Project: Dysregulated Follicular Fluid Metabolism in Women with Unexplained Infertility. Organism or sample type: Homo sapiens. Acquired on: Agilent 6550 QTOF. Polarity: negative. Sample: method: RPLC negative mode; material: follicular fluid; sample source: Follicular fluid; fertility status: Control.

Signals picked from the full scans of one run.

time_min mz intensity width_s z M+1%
12.95 274.9926 3.6e3 273 - -
12.95 703.0104 3.3e3 310 - -
13.04 480.9957 4.2e3 310 - -
13.04 539.0007 3.7e3 308 - -
13.04 196.9837 3.4e3 51 - -
13.04 222.9950 3.3e3 233 - -
13.04 707.0107 3.3e3 311 - -
13.04 667.0097 3.2e3 317 - -
13.08 214.9925 4.1e3 301 - -
13.12 280.9879 5.6e3 274 - -
13.12 348.9935 4.5e3 277 - -
13.17 282.9852 5.6e3 68 - -
13.17 495.0007 4.0e3 313 - -
13.17 647.0084 3.8e3 305 - -
13.21 400.9979 5.1e3 308 - -
13.21 244.9996 3.2e3 50 - -
13.26 322.9944 5.7e3 220 - -
13.26 448.9967 4.2e3 181 - -
13.26 466.9973 4.2e3 288 - -
13.26 615.0055 3.7e3 308 - -
13.26 238.9932 2.6e3 105 - -
13.26 164.9953 2.6e3 280 - -
13.29 332.9926 4.7e3 235 - -
13.29 533.0028 4.1e3 302 - -
13.29 162.9982 3.9e3 137 - -
13.33 410.9947 4.4e3 307 - -
13.33 258.9916 3.8e3 140 - -
13.39 264.9897 6.3e3 299 - -
13.39 388.9964 4.4e3 253 - -
13.39 272.9944 4.1e3 286 - -
13.39 609.0062 3.5e3 307 - -
13.39 815.0156 2.7e3 307 - -
13.43 406.9951 4.5e3 309 - -
13.43 611.0061 3.6e3 309 - -
13.43 691.0100 3.3e3 313 - -
13.43 202.9922 3.2e3 278 - -
13.43 901.0180 2.6e3 305 - -
13.47 182.9885 3.2e3 32 - -
13.47 823.0153 2.7e3 310 - -
13.48 116.9940 8.3e3 281 - -
13.48 398.9956 4.7e3 302 - -
13.48 140.9937 3.5e3 281 - -
13.48 595.0027 3.4e3 317 - -
13.48 757.0119 3.1e3 304 - -
13.48 829.0166 2.6e3 277 - -
13.50 497.0010 3.8e3 302 - -
13.50 613.0051 3.4e3 313 - -
13.50 166.9918 3.4e3 269 - -
13.50 781.0107 2.7e3 277 - -
13.56 390.9936 5.7e3 284 - -
13.56 617.0047 3.4e3 307 - -
13.61 358.9931 6.2e3 271 - -
13.61 430.9931 4.9e3 300 - -
13.61 244.9884 4.2e3 35 - -
13.61 344.9933 4.2e3 277 - -
13.61 492.9982 4.1e3 311 - -
13.61 697.0101 3.3e3 307 - -
13.61 715.0115 3.1e3 309 - -
13.61 765.0139 2.8e3 309 - -
13.64 438.9981 4.7e3 273 - -
13.64 470.9987 4.1e3 273 - -
13.64 563.0030 3.8e3 310 - -
13.64 621.0056 3.6e3 309 - -
13.64 198.9937 3.4e3 193 - -
13.64 233.0007 3.2e3 50 - -
13.66 428.9956 4.6e3 298 - -
13.66 504.9981 4.4e3 296 - -
13.66 547.0029 4.0e3 298 - -
13.66 478.9994 3.7e3 304 - -
13.66 186.9956 3.5e3 271 - -
13.66 655.0061 3.4e3 302 - -
13.66 695.0064 3.3e3 313 - -
13.66 721.0102 3.2e3 308 - -
13.66 761.0124 3.0e3 296 - -
13.66 769.0109 2.9e3 304 - -
13.66 739.0101 2.8e3 284 - -
13.66 197.0003 2.7e3 23 - -
13.68 422.9979 5.0e3 307 - -
13.68 334.9926 4.9e3 272 - -
13.68 607.0048 3.7e3 299 - -
13.68 541.0006 3.6e3 314 - -
13.68 625.0057 3.5e3 261 - -
13.68 675.0081 3.4e3 314 - -
13.68 190.9924 3.4e3 270 - -
13.68 727.0121 3.1e3 305 - -
13.69 216.9882 6.5e3 277 - -
13.69 298.9935 6.0e3 278 - -
13.69 300.9941 4.8e3 298 - -
13.69 276.9914 4.6e3 253 - -
13.69 232.9848 4.4e3 95 - -
13.69 545.0020 4.1e3 308 - -
13.69 484.9985 4.1e3 262 - -
13.69 527.0016 3.8e3 305 - -
13.69 619.0058 3.8e3 309 - -
13.69 651.0088 3.7e3 304 - -
13.69 673.0081 3.3e3 318 - -
13.69 711.0103 3.2e3 305 - -
13.69 723.0106 3.2e3 305 - -
13.69 783.0142 2.9e3 309 - -
13.69 745.0080 2.9e3 318 - -
